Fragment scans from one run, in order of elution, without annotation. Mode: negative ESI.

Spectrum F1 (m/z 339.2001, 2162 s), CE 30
[121.073, 410]
[121.084, 336]
[133.930, 360]
[134.098, 449]
[172.159, 413]
[183.011, 671]
[212.211, 379]
[339.200, 9999]

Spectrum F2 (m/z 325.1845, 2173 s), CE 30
[72.966, 262]
[79.988, 342]
[166.827, 350]
[174.042, 293]
[174.956, 407]
[183.011, 809]
[183.913, 342]
[195.015, 357]
[279.857, 1164]
[325.184, 9999]

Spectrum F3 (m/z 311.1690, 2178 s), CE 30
[130.982, 363]
[132.049, 373]
[147.883, 335]
[158.977, 326]
[183.011, 529]
[274.904, 402]
[311.169, 9999]

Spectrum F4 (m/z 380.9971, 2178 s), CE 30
[52.773, 2568]
[56.113, 2566]
[61.013, 3244]
[75.502, 2998]
[91.572, 7211]
[91.577, 9999]
[164.015, 3178]
[166.465, 3769]
[215.386, 3420]
[310.378, 4006]

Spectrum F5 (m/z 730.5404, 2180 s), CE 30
[58.984, 925]
[223.249, 1092]
[267.232, 1692]
[269.248, 5087]
[281.248, 9999]
[282.251, 1733]
[514.399, 1261]
[727.739, 1203]

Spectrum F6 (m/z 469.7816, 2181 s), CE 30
[132.124, 3752]
[253.149, 4179]
[279.770, 5449]
[283.801, 9999]

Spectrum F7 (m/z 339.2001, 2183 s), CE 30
[50.007, 315]
[111.849, 447]
[146.937, 972]
[157.001, 384]
[183.012, 646]
[285.748, 496]
[339.200, 9999]

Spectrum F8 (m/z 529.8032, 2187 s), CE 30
[103.058, 7436]
[146.937, 9999]
[245.993, 8598]
[263.083, 7441]
[368.408, 7846]

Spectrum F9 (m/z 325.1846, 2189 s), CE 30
[183.011, 624]
[279.857, 1407]
[279.902, 376]
[325.185, 9999]

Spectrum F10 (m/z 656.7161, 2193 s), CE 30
[166.819, 8070]
[299.211, 8256]
[301.840, 9296]
[304.305, 8207]
[313.194, 9999]
[555.640, 9745]

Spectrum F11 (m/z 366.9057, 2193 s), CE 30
[50.969, 5595]
[75.887, 6440]
[87.973, 5663]
[118.942, 8529]
[145.091, 7963]
[192.786, 7416]
[209.005, 7343]
[299.002, 8202]
[314.191, 7563]
[318.131, 9999]

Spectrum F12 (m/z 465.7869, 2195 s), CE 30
[60.950, 7162]
[70.103, 7402]
[104.076, 8378]
[209.143, 9999]
[280.775, 8822]
[361.063, 9604]
[400.828, 8612]

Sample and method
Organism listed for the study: Reticulitermes speratus
MS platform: Q Exactive
Sample: tissue: Queen food; organism: Reticulitermes speratus; isolate: QF_MT552
Accession: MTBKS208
